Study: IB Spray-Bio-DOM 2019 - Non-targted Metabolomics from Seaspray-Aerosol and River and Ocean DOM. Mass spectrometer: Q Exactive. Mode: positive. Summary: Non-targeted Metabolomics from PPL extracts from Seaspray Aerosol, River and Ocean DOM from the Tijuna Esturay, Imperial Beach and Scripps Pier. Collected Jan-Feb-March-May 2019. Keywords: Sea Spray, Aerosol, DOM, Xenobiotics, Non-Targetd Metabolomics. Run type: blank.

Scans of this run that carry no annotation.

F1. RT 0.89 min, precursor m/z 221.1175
5-25%: 119.0854 133.1013 147.1172 175.1483 193.1226 203.0704 | 25-100%: 90.9767 137.0600 161.0963 165.0547 175.1121 179.1068 203.1062 221.1160

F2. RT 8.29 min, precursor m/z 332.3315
0-5%: 95.0855 121.1009 156.1755 158.1912 167.8691 184.2067 240.2917 296.2564 314.8033 | 5-25%: 119.0859 136.1122 240.2690 | 25-100%: 91.0544 332.3342

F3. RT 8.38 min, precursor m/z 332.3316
0-5%: 119.0855 136.1126 156.1755 184.2073 248.9421 249.0713 291.1336 302.9823 | 5-25%: 240.2691 | 25-100%: 91.0544 332.3339

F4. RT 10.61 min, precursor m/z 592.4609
0-5%: 97.1013 105.9958 123.1168 | 5-25%: 81.0702 83.0858 95.0857 109.1015 252.2691 556.4406 574.4514 | 25-100%: 124.0065 334.2408 352.2522 592.4557

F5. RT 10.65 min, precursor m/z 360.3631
0-5%: 136.1121 163.0755 220.1834 240.2688 324.3624 | 5-25%: 119.0857 184.2063 186.2222 | 25-100%: 91.0544 268.3003 360.3681

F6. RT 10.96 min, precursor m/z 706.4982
0-5%: 547.4716 | 5-25%: 85.1014 184.0735 328.0818 453.2199 454.2234 580.3663 | 25-100%: 327.0786 383.1412 439.2039 495.2667 551.3292 607.3919 663.4553

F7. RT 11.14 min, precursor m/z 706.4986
5-25%: 85.1035 328.0821 453.2191 454.2225 579.3610 580.3641 | 25-100%: 327.0785 383.1409 439.2039 495.2666 551.3289 607.3919 663.4547 706.5013

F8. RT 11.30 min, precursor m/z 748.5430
0-5%: 707.5077 | 5-25%: 85.1014 | 25-100%: 327.0784 453.2195 579.3607 705.5013

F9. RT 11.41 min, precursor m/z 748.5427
5-25%: 85.1013 | 25-100%: 327.0785 453.2196 579.3610 705.5015

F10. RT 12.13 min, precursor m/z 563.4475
0-5%: 111.0443 163.0390 181.1225 219.1019 265.1803 507.4050 | 5-25%: 153.0549 181.0498 191.1069 293.1754 563.4487 | 25-100%: 209.1177 237.1127

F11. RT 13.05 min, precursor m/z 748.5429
0-5%: 551.4911 | 5-25%: 85.1014 | 25-100%: 327.0786 453.2195 579.3605 705.5012

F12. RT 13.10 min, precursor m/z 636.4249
0-5%: 159.9678 309.2794 362.9265 495.4415 | 5-25%: 90.9767 158.9644 227.9552 228.9558 283.2629 396.2157 438.2263 595.3798 | 25-100%: 226.9520 636.4254

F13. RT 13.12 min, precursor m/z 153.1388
0-5%: 111.0203 | 5-25%: 79.9967 88.0043 100.0143 101.0111 111.9684 118.9675 135.9701 140.9755 | 25-100%: 89.0020 98.0073 112.0179 117.9595 153.1387

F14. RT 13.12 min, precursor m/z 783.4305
0-5%: 78.0098 97.9985 331.3480 | 5-25%: 270.9872 271.7102 285.2429 311.2571 329.0285 | 25-100%: 555.2237 783.4313

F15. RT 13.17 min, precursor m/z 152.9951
5-25%: 88.0044 88.9525 100.0144 101.0114 111.0203 135.9703 140.9756 152.9951 | 25-100%: 89.0021 98.0074 111.9685 112.0180 117.9596 129.9791

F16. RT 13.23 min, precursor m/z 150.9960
0-5%: 96.0093 99.0138 | 25-100%: 77.9990 87.0041 110.0201 113.9637 131.9743

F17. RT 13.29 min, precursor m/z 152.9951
5-25%: 88.0045 88.9525 97.0097 100.0147 101.0111 135.9703 140.9757 152.9951 | 25-100%: 89.0021 98.0074 111.9685 112.0181 117.9597 129.9792
